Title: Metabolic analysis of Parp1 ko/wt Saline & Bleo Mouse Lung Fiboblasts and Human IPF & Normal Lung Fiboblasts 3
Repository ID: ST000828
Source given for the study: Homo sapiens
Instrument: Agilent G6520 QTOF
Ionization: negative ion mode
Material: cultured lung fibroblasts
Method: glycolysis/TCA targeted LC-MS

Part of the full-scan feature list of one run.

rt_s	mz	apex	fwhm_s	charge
1459	234.923	1.3e3	5	-
1459	1008.000	6.9e2	22	-
1459	257.818	6.6e2	20	-
1460	310.901	7.5e2	57	-
1461	331.913	6.9e2	7	-
1461	171.101	6.3e2	32	-
1461	171.135	5.9e2	13	-
1462	827.983	1.4e3	12	-
1462	186.971	9.2e2	15	-
1462	581.956	7.5e2	92	-
1463	209.935	1.0e3	30	-
1464	329.922	7.5e2	49	-
1465	332.913	1.1e3	50	-
1465	255.821	7.7e2	31	-
1465	208.069	7.2e2	24	-
1466	246.889	8.6e2	52	-
1467	1034.986	9.6e2	43	-
1468	194.906	9.5e2	10	-
1468	214.913	7.1e2	34	-
1468	260.917	6.8e2	27	-
1468	143.109	6.0e2	9	-
1469	156.944	1.0e3	41	-
1469	192.959	7.6e2	7	-
1470	984.005	1.1e3	53	-
1470	364.886	7.1e2	10	-
1470	331.917	7.0e2	20	-
1471	311.904	7.3e2	11	-
1472	270.930	6.9e2	15	-
1472	339.000	6.6e2	13	-
1472	487.287	6.3e2	42	-
1473	292.891	1.3e3	93	-
1474	176.984	7.8e2	5	-
1474	152.937	6.4e2	70	-
1474	211.928	6.2e2	14	-
1476	284.267	7.8e2	62	-
1476	248.885	7.2e2	19	-
1476	329.919	6.3e2	41	-
1476	248.042	6.2e2	31	-
1477	121.035	6.6e2	18	-
1479	396.863	6.2e2	42	-
1480	959.988	1.5e3	22	-
1480	248.971	1.3e3	62	-
1480	132.937	8.9e2	47	-
1481	257.921	1.1e3	10	-
1481	233.923	1.1e3	17	-
1481	1007.992	7.2e2	25	-
1482	115.075	6.7e2	59	-
1484	292.887	1.1e3	6	-
1485	176.046	1.2e3	16	-
1485	186.972	7.0e2	31	-
1486	310.902	6.5e2	26	-
1487	257.924	1.3e3	37	-
1487	325.016	7.8e2	30	-
1488	270.933	8.9e2	33	-
1488	331.919	6.8e2	14	-
1488	311.910	6.7e2	28	-
1489	959.977	9.6e2	7	-
1489	284.264	9.2e2	11	-
1490	194.906	9.5e2	22	-
1492	896.014	1.4e3	245	-
1492	305.024	8.4e2	10	-
1492	960.993	8.3e2	7	-
1492	143.106	6.7e2	93	-
1492	728.996	6.2e2	11	-
1493	306.078	8.1e2	7	-
1493	257.817	7.0e2	33	-
1494	1005.969	8.4e2	88	-
1495	1008.002	7.1e2	18	-
1496	285.099	1.3e3	35	-
1496	332.915	1.2e3	27	-
1496	233.922	1.1e3	10	-
1496	248.046	6.6e2	13	-
1497	249.039	1.5e3	10	-
1498	364.887	7.2e2	34	-
1498	208.067	6.1e2	13	-
1499	259.921	1.1e3	26	-
1500	234.920	1.0e3	18	-
1500	116.971	8.3e2	8	-
1500	305.020	8.2e2	7	-
1500	755.986	7.4e2	23	-
1500	856.979	6.2e2	91	-
1501	176.981	7.0e2	17	-
1501	211.927	6.8e2	21	-
1502	156.946	1.0e3	22	-
1503	306.074	8.1e2	16	-
1503	241.215	7.9e2	12	-
1503	335.900	6.8e2	36	-
1503	260.919	6.8e2	30	-
1503	152.938	6.5e2	11	-
1504	263.052	7.3e2	27	-
1504	162.838	6.0e2	9	-
1507	325.015	8.0e2	22	-
1507	132.937	6.6e2	77	-
1507	313.906	6.4e2	26	-
1508	487.286	6.3e2	36	-
1509	176.044	1.3e3	73	-
1510	276.930	8.5e2	45	-
1510	331.917	7.1e2	14	-
1511	285.095	1.4e3	7	-
1511	208.068	9.0e2	9	-
